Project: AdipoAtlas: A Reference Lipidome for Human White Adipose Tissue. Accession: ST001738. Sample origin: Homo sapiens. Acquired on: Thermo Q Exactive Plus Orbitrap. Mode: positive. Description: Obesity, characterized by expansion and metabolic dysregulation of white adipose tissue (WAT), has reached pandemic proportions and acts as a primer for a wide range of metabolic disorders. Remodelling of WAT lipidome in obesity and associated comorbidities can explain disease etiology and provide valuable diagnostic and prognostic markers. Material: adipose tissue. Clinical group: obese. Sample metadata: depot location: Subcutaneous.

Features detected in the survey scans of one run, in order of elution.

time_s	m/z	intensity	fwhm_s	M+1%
2344	144.982	1.8e7	13	-
2345	177.055	2.1e6	17	-
2347	149.023	3.3e6	8	-
2348	158.027	3.0e7	13	-
2350	164.013	2.9e6	46	-
2350	214.085	2.2e6	7	-
2350	103.956	4.9e6	12	-
2350	100.076	4.3e6	4	-
2350	105.954	2.1e6	7	-
2353	214.085	2.4e6	9	-
2353	141.001	9.0e6	8	-
2353	103.132	8.5e6	8	-
2355	158.027	2.9e7	7	-
2355	212.074	2.4e6	32	-
2357	103.956	4.7e6	7	-
2358	105.954	2.2e6	6	-
2358	146.980	8.7e6	25	-
2359	226.952	4.2e6	28	-
2359	149.023	3.4e6	8	-
2360	145.017	2.5e6	27	-
2362	103.956	4.3e6	3	-
2362	159.031	2.0e6	17	-
2363	105.954	2.4e6	11	-
2363	103.132	8.4e6	6	-
2363	103.956	4.6e6	4	-
2363	149.023	3.5e6	3	-
2364	100.076	4.6e6	5	-
2366	149.023	3.3e6	3	-
2366	214.085	2.4e6	10	-
2366	158.027	2.9e7	2	-
2366	141.001	9.1e6	3	-
2366	103.956	4.6e6	4	-
2367	146.980	8.3e6	4	-
2367	214.085	2.5e6	8	-
2368	158.027	2.8e7	4	-
2369	103.956	4.7e6	6	-
2369	214.095	2.5e6	4	-
2370	141.001	8.6e6	6	-
2370	100.076	4.6e6	4	-
2370	149.023	3.3e6	5	-
2372	177.055	2.2e6	18	-
2373	214.085	2.7e6	8	-
2374	214.084	2.5e6	12	-
2374	105.954	2.3e6	5	-
2374	158.027	2.8e7	6	-
2375	144.982	2.0e7	11	-
2375	214.095	2.6e6	16	-
2377	149.023	3.3e6	7	-
2377	105.954	2.3e6	5	-
2378	103.956	4.6e6	3	-
2379	100.076	4.7e6	6	-
2380	103.956	4.7e6	2	-
2382	141.001	9.1e6	11	-
2382	149.023	3.1e6	5	-
2383	214.094	2.0e6	8	13
2384	100.076	4.5e6	3	-
2384	158.027	2.9e7	8	-
2384	177.055	2.1e6	15	-
2386	144.982	1.8e7	3	-
2387	214.085	2.6e6	11	-
2387	105.954	2.3e6	9	-
2388	158.027	3.0e7	4	-
2388	231.116	9.6e6	248	-
2390	214.095	2.3e6	6	-
2390	158.027	2.9e7	4	6
2390	100.076	4.5e6	6	-
2391	214.085	2.7e6	12	-
2391	149.023	3.7e6	5	-
2392	159.031	2.0e6	10	-
2392	141.001	8.8e6	4	-
2393	103.956	5.0e6	7	-
2393	212.074	2.5e6	22	-
2394	214.085	2.3e6	6	-
2396	149.024	3.2e6	3	-
2396	144.982	2.0e7	4	-
2396	146.980	9.5e6	30	-
2397	214.095	2.7e6	23	-
2397	141.001	9.3e6	3	-
2401	158.027	3.1e7	4	-
2401	141.001	8.8e6	9	-
2402	105.954	2.1e6	4	-
2402	103.956	5.0e6	15	-
2402	100.076	4.6e6	18	-
2403	177.055	2.2e6	11	-
2405	149.024	3.5e6	6	-
2405	103.132	8.2e6	2	-
2405	177.055	2.1e6	18	-
2406	158.027	2.8e7	10	-
2408	105.954	2.5e6	5	-
2409	149.023	3.3e6	6	-
2410	159.011	3.0e6	48	-
2411	164.013	2.8e6	25	-
2411	159.030	2.1e6	6	-
2412	100.076	4.7e6	4	-
2414	141.001	8.9e6	7	-
2415	149.023	3.3e6	3	-
2416	100.076	4.6e6	4	-
2418	158.027	3.0e7	8	7
2418	141.001	9.1e6	4	-
2418	103.956	4.6e6	3	-
